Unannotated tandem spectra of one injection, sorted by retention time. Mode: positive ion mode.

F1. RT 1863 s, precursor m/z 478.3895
Mz:157.082 | i:6 / Mz:337.247 | i:6 / Mz:348.233 | i:6 / Mz:365.285 | i:7 / Mz:391.414 | i:8 / Mz:393.110 | i:20 / Mz:415.276 | i:7 / Mz:416.352 | i:7 / Mz:417.384 | i:13 / Mz:418.321 | i:27 / Mz:419.228 | i:22 / Mz:420.208 | i:12 / Mz:421.259 | i:18 / Mz:433.220 | i:7 / Mz:434.250 | i:10 / Mz:435.240 | i:12 / Mz:437.138 | i:7 / Mz:442.397 | i:9 / Mz:443.298 | i:24 / Mz:459.505 | i:14 / Mz:460.329 | i:71 / Mz:461.257 | i:100

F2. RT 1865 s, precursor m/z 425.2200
Mz:123.098 | i:7 / Mz:237.209 | i:10 / Mz:239.170 | i:6 / Mz:267.089 | i:6 / Mz:293.192 | i:6 / Mz:295.157 | i:15 / Mz:323.307 | i:7 / Mz:325.240 | i:8 / Mz:337.171 | i:14 / Mz:343.187 | i:7 / Mz:351.214 | i:11 / Mz:365.183 | i:100 / Mz:366.188 | i:6 / Mz:367.171 | i:16 / Mz:369.296 | i:6 / Mz:379.244 | i:11 / Mz:381.207 | i:6 / Mz:383.245 | i:6 / Mz:389.222 | i:7 / Mz:406.303 | i:10 / Mz:407.275 | i:66 / Mz:408.288 | i:21

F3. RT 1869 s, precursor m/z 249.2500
Mz:118.155 | i:29 / Mz:132.161 | i:100 / Mz:231.162 | i:11

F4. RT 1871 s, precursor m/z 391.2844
Mz:113.141 | i:22 / Mz:148.990 | i:58 / Mz:149.991 | i:32 / Mz:167.007 | i:15 / Mz:168.044 | i:7 / Mz:195.218 | i:3 / Mz:261.058 | i:10 / Mz:262.196 | i:10 / Mz:278.198 | i:3 / Mz:279.166 | i:24 / Mz:280.159 | i:54 / Mz:306.930 | i:3 / Mz:332.134 | i:9 / Mz:333.310 | i:4 / Mz:334.313 | i:4 / Mz:357.174 | i:3 / Mz:374.288 | i:19 / Mz:375.163 | i:16 / Mz:391.289 | i:100

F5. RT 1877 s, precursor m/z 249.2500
Mz:118.117 | i:31 / Mz:132.133 | i:100 / Mz:231.161 | i:12

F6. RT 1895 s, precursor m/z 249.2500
Mz:118.161 | i:28 / Mz:132.151 | i:100 / Mz:231.173 | i:12

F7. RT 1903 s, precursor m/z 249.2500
Mz:118.136 | i:27 / Mz:132.114 | i:100 / Mz:231.141 | i:11

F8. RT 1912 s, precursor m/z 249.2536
Mz:118.117 | i:30 / Mz:132.079 | i:100 / Mz:231.128 | i:14

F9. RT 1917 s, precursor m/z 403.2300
Mz:283.286 | i:100 / Mz:284.267 | i:32 / Mz:329.137 | i:37 / Mz:343.064 | i:7 / Mz:361.287 | i:4 / Mz:384.325 | i:5 / Mz:385.292 | i:24 / Mz:386.280 | i:5

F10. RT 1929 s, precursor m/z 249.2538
Mz:118.142 | i:26 / Mz:132.147 | i:100 / Mz:231.136 | i:10

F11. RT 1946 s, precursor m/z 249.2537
Mz:118.143 | i:29 / Mz:132.131 | i:100 / Mz:231.163 | i:11

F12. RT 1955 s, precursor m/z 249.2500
Mz:118.086 | i:29 / Mz:132.100 | i:100 / Mz:231.132 | i:13

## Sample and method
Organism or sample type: Homo sapiens
MS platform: LTQ Velos ETD
Run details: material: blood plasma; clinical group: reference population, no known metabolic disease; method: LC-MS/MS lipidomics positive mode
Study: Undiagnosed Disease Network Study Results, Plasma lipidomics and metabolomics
